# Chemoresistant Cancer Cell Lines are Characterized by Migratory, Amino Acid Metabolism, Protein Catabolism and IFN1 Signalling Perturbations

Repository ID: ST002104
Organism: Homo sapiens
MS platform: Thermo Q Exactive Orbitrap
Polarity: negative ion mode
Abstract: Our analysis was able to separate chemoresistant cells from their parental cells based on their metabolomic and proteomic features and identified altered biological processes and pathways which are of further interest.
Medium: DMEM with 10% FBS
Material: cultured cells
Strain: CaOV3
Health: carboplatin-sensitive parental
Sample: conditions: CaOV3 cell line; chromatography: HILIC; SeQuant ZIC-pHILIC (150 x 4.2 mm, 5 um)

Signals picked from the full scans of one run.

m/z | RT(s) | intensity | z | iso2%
412.8868 | 900 | 7.1e5 | - | -
580.8544 | 900 | 6.9e5 | - | -
638.8118 | 900 | 6.4e5 | - | -
552.6359 | 900 | 6.3e5 | - | -
258.8643 | 900 | 6.1e5 | - | -
285.0204 | 900 | 5.9e5 | - | -
236.9491 | 900 | 5.9e5 | - | -
282.8917 | 900 | 5.8e5 | - | -
128.9723 | 901 | 2.6e6 | - | -
196.9126 | 901 | 1.5e6 | - | -
417.0778 | 901 | 1.4e6 | - | -
178.9904 | 901 | 9.9e5 | - | -
217.0078 | 901 | 9.8e5 | - | -
332.9461 | 901 | 8.5e5 | - | -
199.0191 | 901 | 8.2e5 | - | -
364.9618 | 901 | 7.3e5 | - | -
216.9949 | 901 | 6.8e5 | - | -
237.0144 | 902 | 4.3e6 | - | -
196.0226 | 902 | 2.4e6 | - | -
130.0508 | 902 | 2.1e6 | - | -
256.8680 | 902 | 1.5e6 | - | -
231.9992 | 902 | 1.3e6 | - | -
518.8503 | 902 | 1.2e6 | - | -
155.0114 | 902 | 1.1e6 | - | -
236.0148 | 902 | 1.1e6 | - | -
249.0466 | 902 | 1.0e6 | - | -
472.9066 | 902 | 8.2e5 | - | -
280.8953 | 902 | 8.1e5 | - | -
280.9125 | 902 | 6.1e5 | - | -
294.9728 | 902 | 6.0e5 | - | -
258.9305 | 902 | 5.8e5 | - | -
215.0541 | 903 | 2.7e6 | - | -
468.1286 | 903 | 2.1e6 | - | -
272.9913 | 903 | 2.0e6 | - | -
236.9050 | 903 | 1.8e6 | - | -
253.9813 | 903 | 9.8e5 | - | -
458.8962 | 903 | 8.6e5 | - | -
486.8518 | 903 | 7.0e5 | - | -
143.9912 | 903 | 6.8e5 | - | -
380.9120 | 903 | 6.7e5 | - | -
328.9854 | 903 | 5.9e5 | - | -
197.0219 | 904 | 2.7e6 | - | -
215.0043 | 904 | 1.2e6 | - | -
130.9693 | 904 | 9.6e5 | - | -
256.9341 | 904 | 8.5e5 | - | -
600.7755 | 904 | 8.2e5 | - | -
261.1372 | 904 | 8.1e5 | - | -
321.8828 | 904 | 6.4e5 | - | -
116.9343 | 904 | 5.9e5 | - | -
274.9882 | 904 | 1.4e6 | - | -
347.1068 | 904 | 1.0e6 | - | -
418.9645 | 904 | 7.9e5 | - | -
197.9078 | 904 | 7.0e5 | - | -
119.9645 | 904 | 6.8e5 | - | -
330.7532 | 904 | 6.5e5 | - | -
302.8772 | 904 | 6.0e5 | - | -
376.8949 | 905 | 2.3e6 | - | -
380.8900 | 905 | 1.6e6 | - | -
266.9921 | 905 | 1.1e6 | - | -
504.8421 | 905 | 9.8e5 | - | -
219.0039 | 905 | 9.5e5 | - | -
430.9148 | 905 | 8.9e5 | - | -
544.9474 | 905 | 8.0e5 | - | -
488.6858 | 905 | 5.7e5 | - | -
318.9370 | 906 | 4.5e6 | - | -
320.9342 | 906 | 4.2e6 | - | -
181.0383 | 906 | 4.1e6 | - | -
342.9159 | 906 | 3.4e6 | - | -
340.9185 | 906 | 3.4e6 | - | -
229.0438 | 906 | 2.3e6 | - | -
390.9229 | 906 | 1.8e6 | - | -
183.0352 | 906 | 1.7e6 | - | -
117.9675 | 906 | 1.7e6 | - | -
446.8830 | 906 | 1.5e6 | - | -
356.9899 | 906 | 1.1e6 | - | -
251.0259 | 906 | 1.1e6 | - | -
494.8887 | 906 | 1.0e6 | - | -
488.8739 | 906 | 8.4e5 | - | -
382.9090 | 906 | 8.1e5 | - | -
486.9892 | 906 | 7.7e5 | - | -
372.9556 | 906 | 6.6e5 | - | -
554.8390 | 906 | 6.4e5 | - | -
566.7902 | 906 | 6.0e5 | - | -
393.0527 | 906 | 5.7e5 | - | -
207.0361 | 907 | 4.6e6 | - | -
264.9945 | 907 | 4.4e6 | - | -
330.9660 | 907 | 4.1e6 | - | -
273.0078 | 907 | 3.9e6 | - | -
322.9534 | 907 | 2.8e6 | - | -
388.9245 | 907 | 2.7e6 | - | -
313.0000 | 907 | 2.2e6 | - | -
448.8800 | 907 | 1.7e6 | - | -
494.8049 | 907 | 1.6e6 | - | -
424.9004 | 907 | 1.4e6 | - | -
426.8978 | 907 | 1.4e6 | - | -
402.8713 | 907 | 1.3e6 | - | -
438.8477 | 907 | 1.3e6 | - | -
496.8023 | 907 | 1.1e6 | - | -
546.9436 | 907 | 8.8e5 | - | -
576.8094 | 907 | 8.3e5 | - | -
612.7976 | 907 | 8.1e5 | - | -
532.8617 | 907 | 7.5e5 | - | -
492.8153 | 907 | 7.4e5 | - | -
286.9550 | 907 | 7.3e5 | - | -
566.8472 | 907 | 6.8e5 | - | -
250.0419 | 907 | 6.7e5 | - | -
264.9730 | 907 | 6.7e5 | - | -
484.9368 | 907 | 6.4e5 | - | -
282.9606 | 908 | 5.1e6 | 1 | 61
127.0511 | 908 | 3.1e6 | - | -
378.8923 | 908 | 3.0e6 | - | -
398.8769 | 908 | 1.9e6 | - | -
324.9502 | 908 | 1.7e6 | - | -
322.9318 | 908 | 1.7e6 | - | -
434.8546 | 908 | 1.3e6 | 1 | -
378.9723 | 908 | 1.3e6 | - | -
313.1129 | 908 | 8.8e5 | - | -
488.9858 | 908 | 8.4e5 | - | -
540.8205 | 908 | 8.2e5 | - | -
590.8183 | 908 | 7.6e5 | - | -
429.0297 | 908 | 7.3e5 | - | -
96.9722 | 908 | 6.9e5 | - | -
604.9007 | 908 | 6.0e5 | - | -
370.9586 | 909 | 1.8e6 | - | -
263.9243 | 909 | 1.3e6 | - | -
332.9638 | 909 | 1.3e6 | - | -
456.8372 | 909 | 9.8e5 | - | -
428.9181 | 909 | 8.7e5 | - | -
496.8837 | 909 | 7.5e5 | - | -
544.8130 | 909 | 7.3e5 | - | -
159.9570 | 909 | 6.8e5 | - | -
542.8148 | 910 | 1.4e6 | - | -
146.0582 | 910 | 1.2e6 | - | -
366.9413 | 910 | 7.8e5 | - | -
453.9926 | 910 | 7.0e5 | - | -
682.7067 | 910 | 6.3e5 | - | -
157.9601 | 911 | 2.0e6 | - | -
436.9302 | 911 | 1.3e6 | - | -
344.9135 | 911 | 8.9e5 | - | -
451.9961 | 911 | 7.8e5 | - | -
314.0968 | 911 | 7.7e5 | - | -
394.0367 | 911 | 7.0e5 | - | -
168.0470 | 911 | 6.8e5 | - | -
552.7678 | 911 | 6.7e5 | - | -
511.9517 | 911 | 6.7e5 | - | -
97.9730 | 911 | 6.6e5 | - | -
225.9286 | 911 | 6.5e5 | - | -
336.0788 | 911 | 6.0e5 | - | -
282.8745 | 911 | 5.7e5 | - | -
308.0420 | 912 | 8.7e5 | - | -
452.8118 | 912 | 8.6e5 | - | -
509.9543 | 912 | 7.0e5 | - | -
142.9305 | 913 | 4.0e6 | - | -
381.8956 | 913 | 1.7e6 | - | -
263.9598 | 913 | 1.5e6 | - | -
205.0077 | 913 | 1.1e6 | - | -
102.0558 | 913 | 1.1e6 | - | -
329.8958 | 913 | 9.9e5 | - | -
569.9090 | 913 | 8.6e5 | - | -
400.7882 | 913 | 8.1e5 | - | -
487.8599 | 913 | 8.0e5 | - | -
613.7884 | 913 | 7.8e5 | - | -
632.7034 | 913 | 7.7e5 | - | -
497.8712 | 913 | 6.9e5 | - | -
206.0012 | 914 | 5.0e6 | - | -
128.0351 | 914 | 4.1e6 | - | -
208.0200 | 914 | 3.9e6 | - | -
383.8923 | 914 | 2.1e6 | - | -
261.9627 | 914 | 1.9e6 | - | -
242.8783 | 914 | 1.8e6 | - | -
437.9136 | 914 | 1.5e6 | - | -
507.8232 | 914 | 1.5e6 | - | -
429.9011 | 914 | 1.2e6 | - | -
419.9483 | 914 | 1.0e6 | - | -
302.5331 | 914 | 1.0e6 | - | -
495.8730 | 914 | 9.2e5 | - | -
281.8904 | 914 | 8.7e5 | - | -
431.8990 | 914 | 8.0e5 | - | -
498.8178 | 914 | 7.4e5 | - | -
558.7759 | 914 | 7.1e5 | - | -
451.8624 | 914 | 7.1e5 | - | -
443.8492 | 914 | 7.0e5 | - | -
348.8432 | 914 | 6.7e5 | - | -
556.7759 | 914 | 6.3e5 | - | -
448.7949 | 914 | 6.0e5 | - | -
273.9918 | 914 | 3.6e6 | - | -
331.9503 | 914 | 3.6e6 | - | -
160.9411 | 914 | 3.3e6 | - | -
265.9786 | 914 | 3.2e6 | - | -
389.9084 | 914 | 2.5e6 | - | -
313.9843 | 914 | 2.1e6 | - | -
366.8085 | 914 | 1.9e6 | - | -
325.9335 | 914 | 1.8e6 | - | -
371.9426 | 914 | 1.7e6 | - | -
379.9559 | 914 | 1.7e6 | - | -
223.9316 | 914 | 1.6e6 | - | -
447.8663 | 914 | 1.5e6 | - | -
333.9477 | 914 | 9.9e5 | - | -
311.9300 | 914 | 9.2e5 | - | -
588.6907 | 914 | 9.0e5 | - | -
